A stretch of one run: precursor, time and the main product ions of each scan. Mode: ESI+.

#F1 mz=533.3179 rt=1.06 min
100.0827	2
119.0596	1
250.9692	1
292.1712	3
388.2036	2
406.2134	100
407.2186	21
408.2211	5
409.2236	1
419.2413	1
419.2782	2
533.3167	49

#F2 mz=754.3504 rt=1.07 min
99.0152	9
121.0381	8
128.0458	5
156.0438	48
164.0853	11
189.0725	13
190.0674	11
220.0789	8
248.1144	6
275.1400	12
320.1332	7
322.1187	94
323.1210	19
345.1710	7
435.2076	100
436.2108	22
437.2048	5
626.3082	10

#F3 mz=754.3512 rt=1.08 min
121.0380	11
128.0460	5
156.0435	49
164.0856	14
189.0722	11
190.0679	11
192.0833	5
220.0793	7
248.1146	5
274.1302	5
275.1390	14
320.1358	8
322.1189	100
323.1223	18
345.1716	6
435.2069	98
436.2094	20
626.3079	11

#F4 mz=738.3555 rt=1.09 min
99.0165	17
147.0577	7
164.0856	100
165.0890	10
170.0626	5
262.1317	12
290.1264	88
291.1302	13
292.1075	12
304.1044	6
310.0718	5
403.2136	35
404.2178	6
419.2107	8
437.1863	14
438.1927	8
501.2545	5
644.0100	9

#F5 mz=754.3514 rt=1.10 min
99.0144	6
121.0388	7
156.0437	48
164.0860	12
189.0728	13
190.0682	9
192.0828	6
203.0883	5
204.0853	5
220.0804	9
275.1393	14
320.1334	7
322.1184	100
323.1221	20
345.1707	7
435.2076	82
436.2115	20
626.3066	9

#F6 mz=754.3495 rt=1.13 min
99.0155	7
121.0389	10
128.0443	5
156.0437	54
164.0854	17
189.0728	12
190.0677	10
204.0860	5
220.0800	5
275.1388	14
294.1208	5
320.1325	8
322.1185	100
323.1237	15
345.1741	6
435.2077	89
436.2102	23
626.3084	13

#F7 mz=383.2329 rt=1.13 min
96.9945	4
105.0398	4
112.9969	4
121.0393	3
156.0186	8
164.0887	3
169.0262	40
170.0288	4
183.0394	4
188.0085	3
225.0947	6
227.1122	2
239.1130	3
281.1255	4
297.9751	2
309.1565	100
310.1588	12
365.2240	5

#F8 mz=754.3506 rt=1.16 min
99.0155	8
121.0386	11
156.0437	46
164.0859	21
189.0717	15
190.0686	9
192.0833	6
220.0819	8
248.1146	5
274.1302	5
275.1386	14
290.1259	6
320.1335	7
322.1186	88
323.1230	15
435.2076	100
436.2107	28
626.3079	11

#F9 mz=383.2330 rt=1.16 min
85.0341	3
96.9969	5
112.9920	5
121.0390	3
121.0746	5
156.0172	11
164.0850	3
169.0252	60
183.0391	5
239.1102	8
268.1498	4
268.2519	5
281.1223	14
309.1565	100
310.1583	13
342.2556	6
383.2339	5

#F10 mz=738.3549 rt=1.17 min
121.0384	7
161.0752	5
164.0857	17
189.0705	9
190.0704	4
203.0884	5
246.0977	23
247.1002	4
278.1269	62
279.1299	10
282.0759	4
290.1269	8
306.1226	100
307.1266	21
419.2112	81
420.2154	22
421.2143	4
610.3116	10

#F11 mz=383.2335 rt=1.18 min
112.9930	4
139.0102	3
156.0156	13
164.0858	4
169.0257	35
170.0307	6
183.0471	3
188.0101	6
211.0759	3
212.1837	3
225.0954	4
268.2530	4
269.2547	4
281.1227	10
309.1568	100
310.1588	15
365.2246	3
381.2540	4

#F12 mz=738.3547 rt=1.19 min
121.0376	7
161.0741	5
164.0841	13
189.0714	9
246.0983	29
247.1004	5
260.1144	4
262.1296	6
264.1114	4
278.1264	66
279.1307	9
290.1268	8
306.1229	100
307.1245	17
403.2134	8
419.2120	59
420.2161	27
610.3111	9

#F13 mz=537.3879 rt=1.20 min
113.0321	5
126.0628	2
144.0781	6
146.0926	2
178.0611	2
280.2105	2
381.2257	2
392.2753	2
406.2104	2
407.2192	4
410.2864	19
411.2829	6
424.3013	16
425.3028	7
473.3362	5
505.3646	8
534.3210	3
537.3877	100

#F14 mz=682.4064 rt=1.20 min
153.0294	5
164.0848	11
186.0700	13
187.0726	4
248.1477	4
282.1321	4
304.1424	3
326.1248	37
327.1272	4
344.1371	50
345.1397	11
457.2303	4
622.0228	4
680.4134	3
682.4047	100

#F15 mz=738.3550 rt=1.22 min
121.0391	6
164.0850	15
189.0708	12
203.0862	6
246.0978	32
262.1307	4
274.1325	6
278.1254	71
279.1289	14
290.1251	17
303.1591	10
306.1222	100
307.1262	15
403.2159	11
419.2116	84
420.2151	22
610.3080	9
611.3130	5

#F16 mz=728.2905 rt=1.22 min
121.0399	6
164.0856	35
165.0880	10
190.0668	4
282.0768	100
283.0810	17
284.0754	26
285.0777	3
310.0731	64
311.0768	10
312.0708	23
423.1628	49
424.1644	9
425.1609	17
600.2469	7
614.2622	9
616.2595	4
726.3920	3

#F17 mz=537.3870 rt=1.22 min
100.0828	2
113.0333	6
126.0654	3
144.0796	12
154.0626	2
249.1689	2
360.2498	2
406.2107	2
407.2200	3
410.2848	21
411.2897	6
412.2927	2
424.3002	14
425.3007	7
426.3054	2
473.3441	2
505.3586	3
537.3879	100

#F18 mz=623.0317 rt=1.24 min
289.9307	5
331.9436	9
351.9507	7
353.9479	4
373.9554	4
393.9641	19
395.9594	4
413.9710	11
415.9662	12
455.9822	16
457.9784	5
475.9898	19
477.9860	31
478.9850	4
540.0041	84
541.0074	9
558.0154	26
623.0316	100

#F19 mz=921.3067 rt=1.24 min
124.0852	4
234.0932	5
364.0718	3
417.1358	5
477.1663	6
547.3334	3
725.1907	8
726.1856	3
779.2271	3
780.2365	2
796.2601	9
798.2578	3
824.2488	5
893.3128	100
894.3177	48
895.3140	32
896.3156	11
921.3065	78

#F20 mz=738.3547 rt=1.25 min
99.0138	8
121.0382	14
164.0844	22
189.0721	12
192.0815	7
246.1000	28
262.1292	10
275.1617	7
278.1260	70
279.1296	10
290.1262	25
303.1595	13
306.1228	96
307.1263	21
403.2166	18
419.2112	100
420.2163	23
610.3118	9

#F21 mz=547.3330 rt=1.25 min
320.2116	3
420.2279	2
434.2470	100
435.2509	25
436.2553	4
494.0029	2
547.3332	93

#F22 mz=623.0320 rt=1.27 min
287.9371	4
289.9325	5
329.9498	4
331.9454	11
351.9518	8
353.9487	4
393.9641	19
413.9718	12
415.9671	12
455.9841	16
457.9795	5
475.9902	19
477.9860	34
478.9855	4
540.0043	85
541.0067	9
558.0160	26
623.0322	100

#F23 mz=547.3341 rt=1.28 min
320.2099	5
433.3027	2
434.2470	100
435.2496	31
436.2582	4
547.3344	75

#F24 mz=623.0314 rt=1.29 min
289.9305	6
290.9165	4
331.9440	10
333.9397	4
351.9513	7
353.9479	4
373.9573	4
393.9633	20
413.9706	12
415.9660	11
455.9828	15
457.9794	5
475.9891	19
477.9855	31
540.0038	84
541.0074	9
558.0144	26
623.0317	100

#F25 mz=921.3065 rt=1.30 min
234.0860	6
363.0862	4
417.1364	9
477.1735	7
478.1704	5
725.1895	6
726.1871	5
727.1772	5
779.2179	3
796.2559	15
822.2207	5
824.2596	7
825.2473	4
893.3126	100
894.3163	61
895.3109	27
896.3079	10
921.3043	96

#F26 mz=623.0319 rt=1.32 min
269.9236	4
287.9365	4
289.9309	7
290.9171	4
331.9448	12
351.9514	8
353.9474	5
393.9645	22
413.9709	15
415.9664	13
455.9838	18
457.9782	6
475.9904	22
477.9864	36
540.0038	95
541.0074	10
558.0153	31
623.0314	100

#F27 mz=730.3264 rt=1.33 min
164.0870	1
277.1396	1
282.0794	1
290.1291	1
310.0735	1
312.1102	8
313.1126	1
344.1387	1
383.1865	1
410.1472	1
441.1891	6
442.1930	1
578.2347	1
622.0243	1
682.4058	2
683.4069	1
728.4055	1
730.3265	100

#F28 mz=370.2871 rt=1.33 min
83.0545	6
111.0524	11
111.0891	14
114.0646	7
121.0763	6
128.0807	20
142.0988	22
149.1095	13
156.1177	18
163.1253	9
167.1201	9
184.1503	19
198.1673	20
212.1834	21
219.1917	6
226.2029	7
268.2510	100
269.2540	11

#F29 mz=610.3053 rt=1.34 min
84.9969	7
100.0835	16
114.0637	89
115.0682	6
142.0625	100
143.0662	8
156.1157	8
164.0850	43
165.0889	10
171.0815	7
198.0399	5
199.0780	13
210.1333	24
263.1615	7
306.1113	5
306.1764	6
326.1837	32
333.1705	5

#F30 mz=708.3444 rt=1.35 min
99.0148	21
100.0180	1
164.0856	100
165.0890	11
262.1304	12
263.1332	2
274.1298	1
290.1269	75
291.1305	14
292.1327	1
389.2000	1
403.2164	19
404.2191	5

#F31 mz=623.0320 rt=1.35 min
289.9317	6
331.9448	11
351.9521	8
353.9471	4
373.9572	4
393.9641	20
395.9600	4
413.9706	12
415.9659	12
455.9829	15
457.9785	5
475.9889	19
477.9853	34
478.9848	4
540.0037	87
541.0073	10
558.0148	29
623.0312	100

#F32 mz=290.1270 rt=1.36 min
84.9303	3
99.0142	45
100.0205	4
132.0592	4
149.0607	10
164.0855	100
165.0889	12

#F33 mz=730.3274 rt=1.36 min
164.0870	1
263.1258	1
277.1387	1
312.1101	7
313.1158	1
344.1365	1
410.1456	2
441.1894	4
442.1902	1
451.1647	1
510.2201	1
632.2896	1
633.3031	1
682.4058	2
683.4128	1
728.4079	1
730.3266	100

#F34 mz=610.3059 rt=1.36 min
84.9972	6
100.0829	11
114.0637	100
142.0630	76
143.0652	5
156.1150	9
164.0853	45
165.0889	7
171.0828	10
198.0394	4
199.0773	18
210.1318	16
224.1511	10
263.1641	5
298.1878	6
306.1143	6
326.1850	38
482.2627	6

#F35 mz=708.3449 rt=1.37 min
99.0148	21
100.0186	1
164.0856	100
165.0891	11
262.1304	11
263.1341	2
274.1317	1
290.1269	77
291.1308	14
292.1325	1
389.1994	1
403.2162	20
404.2196	5

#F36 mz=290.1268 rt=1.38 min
99.0149	58
135.0552	4
149.0597	13
164.0851	100
165.0891	16

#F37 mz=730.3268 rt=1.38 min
277.1446	1
282.0782	1
312.1100	9
313.1159	2
410.1471	1
441.1885	5
442.1948	1
443.1910	1
537.2144	1
594.2323	1
632.2910	1
682.4014	1
730.3265	100

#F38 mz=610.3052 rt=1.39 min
84.9975	20
100.0816	10
114.0639	100
115.0688	6
142.0621	64
143.0663	6
156.1156	20
164.0856	47
165.0895	7
171.0800	17
192.0837	12
199.0786	21
210.1316	27
224.1482	13
305.1724	5
306.1155	11
326.1852	57
327.1922	7

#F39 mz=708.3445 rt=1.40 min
99.0149	21
100.0181	1
164.0857	100
165.0890	12
262.1300	12
263.1344	2
274.1313	1
290.1270	77
291.1305	14
292.1337	2
403.2165	20
404.2199	5

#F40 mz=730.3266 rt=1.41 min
130.9734	1
164.0836	1
277.1399	1
290.1264	1
312.1098	8
313.1085	1
374.1410	1
383.1874	1
410.1447	3
411.1484	1
441.1866	6
442.1869	2
443.2054	1
594.2287	1
602.2544	1
622.0340	1
632.2853	1
730.3272	100

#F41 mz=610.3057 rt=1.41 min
84.9969	18
86.0017	5
86.0655	6
100.0831	33
114.0638	59
115.0664	5
142.0624	87
156.1149	21
164.0857	22
171.0812	45
192.0833	9
199.0780	46
210.1313	20
224.1493	10
298.1904	17
306.1198	10
326.1870	100
327.1975	10

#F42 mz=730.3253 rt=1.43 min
224.1503	2
277.1363	3
282.0769	1
312.1106	13
313.1092	1
374.1460	1
410.1421	1
441.1854	7
442.2050	1
443.1917	1
622.0275	2
632.2898	1
682.3987	2
730.3260	100

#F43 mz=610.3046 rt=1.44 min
84.9960	41
100.0838	53
114.0639	21
142.0631	33
156.1166	61
164.0857	9
171.0816	65
199.0779	62
200.0827	7
210.1310	27
220.0799	5
224.1510	16
298.1910	16
306.1175	5
326.1873	100
327.1885	18
328.1909	5

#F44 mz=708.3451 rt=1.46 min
99.0144	20
121.0375	2
164.0857	100
165.0892	11
248.1143	6
250.0925	3
262.1298	10
263.1318	2
274.1346	1
276.1111	5
278.0904	2
290.1264	71
291.1298	14
292.1338	2
389.2005	4
391.1773	3
403.2162	17
404.2190	6

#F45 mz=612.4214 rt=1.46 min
84.9978	34
100.0830	31
101.0839	3
103.0102	3
114.0645	6
156.1155	30
164.0853	4
171.0813	40
172.0828	3
199.0779	51
200.0796	7
210.1319	18
224.1485	10
298.1930	16
299.1950	5
326.1862	100
327.1908	22
328.1918	3

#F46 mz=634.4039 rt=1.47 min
156.1171	8
171.0792	3
224.1477	19
225.1523	2
239.0743	58
240.0761	5
246.1317	7
264.1431	3
326.1840	2
355.2504	3
366.1797	53
367.1844	10
368.1646	6
377.2325	3
479.2674	25
480.2711	5
481.2725	3
634.4038	100

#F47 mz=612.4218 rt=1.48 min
84.9970	39
86.0015	3
100.0830	37
101.0884	4
103.0100	3
156.1161	38
157.1194	2
171.0802	53
172.0825	4
199.0786	51
200.0820	5
210.1317	11
224.1484	3
298.1886	18
326.1858	100
327.1892	24
328.1875	3
439.2722	3

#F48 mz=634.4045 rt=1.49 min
124.9951	3
156.1156	4
199.0780	2
224.1476	17
225.1525	2
239.0743	55
240.0777	6
246.1320	5
247.1351	2
255.0696	2
264.1461	4
326.1895	2
355.2520	2
366.1806	50
367.1846	8
479.2675	27
480.2723	9
634.4030	100

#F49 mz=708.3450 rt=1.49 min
99.0139	27
121.0376	4
164.0855	100
165.0900	12
248.1141	28
249.1134	4
250.0949	14
262.1285	10
276.1117	26
278.0898	18
290.1268	87
291.1315	15
389.1984	23
390.2062	5
391.1825	6
403.2162	20
404.2140	4
660.3701	4

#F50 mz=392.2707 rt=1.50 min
148.9978	10
167.0467	9
248.1855	15
249.1864	5
263.1474	13
264.1530	5
290.2330	100
291.2361	10
390.2532	17
392.2676	38

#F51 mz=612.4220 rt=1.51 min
84.9972	37
86.0005	3
100.0831	41
101.0871	2
103.0099	2
156.1163	27
157.1183	3
171.0810	36
172.0850	3
189.0929	3
199.0784	53
200.0814	7
210.1316	3
298.1912	14
299.1900	3
326.1863	100
327.1894	15
328.1910	3

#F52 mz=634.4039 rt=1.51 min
100.0820	2
156.1161	4
224.1494	16
225.1514	3
239.0741	58
240.0774	7
246.1308	8
264.1462	1
326.1849	2
355.2493	4
366.1811	55
367.1876	10
368.1940	2
377.2328	2
479.2707	27
480.2754	5
481.2783	2
634.4037	100

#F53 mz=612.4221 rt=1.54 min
84.9971	47
86.0001	3
100.0830	41
101.0870	4
103.0100	4
156.1160	34
157.1198	3
171.0808	42
172.0840	5
189.0939	2
199.0782	48
200.0815	6
224.1457	2
298.1895	15
326.1864	100
327.1899	17
328.1932	3
439.2730	3

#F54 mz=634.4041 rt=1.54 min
100.0823	1
124.9961	2
156.1162	5
196.1511	2
224.1495	16
225.1500	2
239.0744	52
240.0776	5
246.1318	6
264.1428	1
326.1870	1
355.2512	4
366.1817	46
367.1857	8
377.2340	2
479.2690	25
480.2716	7
634.4048	100

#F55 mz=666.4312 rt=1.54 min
156.1169	3
224.1487	11
239.0738	24
240.0773	2
246.1299	4
253.0878	4
264.1411	2
271.1033	11
366.1813	30
367.1832	6
380.1996	4
398.2094	8
399.2099	2
479.2697	29
480.2738	8
634.4023	18
635.4038	6
666.4310	100

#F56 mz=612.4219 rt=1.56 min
84.9969	53
86.0010	2
100.0833	35
101.0853	3
103.0102	3
156.1161	33
157.1185	2
171.0809	43
172.0850	3
199.0781	51
200.0814	6
224.1491	7
298.1881	16
299.1940	2
326.1861	100
327.1895	18
328.1903	4
439.2742	4

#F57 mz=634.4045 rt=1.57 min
124.9959	3
156.1167	3
224.1479	20
225.1504	3
239.0735	53
240.0772	7
246.1320	5
264.1430	2
326.1851	2
355.2509	4
366.1812	52
367.1840	13
379.2153	2
479.2692	24
480.2724	8
481.2720	2
510.3860	2
634.4033	100

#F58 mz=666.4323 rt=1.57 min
156.1134	2
224.1490	13
239.0736	21
240.0774	2
246.1329	6
253.0921	3
264.1424	2
271.1032	10
290.1257	2
366.1807	30
367.1854	5
380.1988	4
398.2067	10
479.2687	25
480.2716	7
634.4022	18
635.4062	6
666.4311	100

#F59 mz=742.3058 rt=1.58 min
121.0380	6
164.0853	4
190.0667	3
282.0764	100
283.0811	17
284.0746	32
285.0785	4
310.0732	66
311.0772	10
312.0710	24
313.0739	3
423.1624	61
424.1650	14
425.1615	23
426.1637	5
614.2638	11
615.2668	3
616.2651	5

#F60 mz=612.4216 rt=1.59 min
84.9970	57
86.0007	2
100.0830	43
101.0867	2
103.0092	4
156.1163	31
157.1191	4
171.0809	42
172.0841	5
199.0783	52
200.0810	5
224.1482	16
282.0764	2
298.1893	13
299.1938	4
326.1860	100
327.1897	18
328.1938	4

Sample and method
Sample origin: Moorena bouillonii
Acquired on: impact HD
Sample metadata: latitude and longitude as deposited: 10.55 N, 72.62 E; extract: dichloromethane-methanol (2:1); material: cyanobacterial biomass; setting: Lakshadweep Islands; shrimp association: shrimp
Project: Moorena bouillonii extracts
Repository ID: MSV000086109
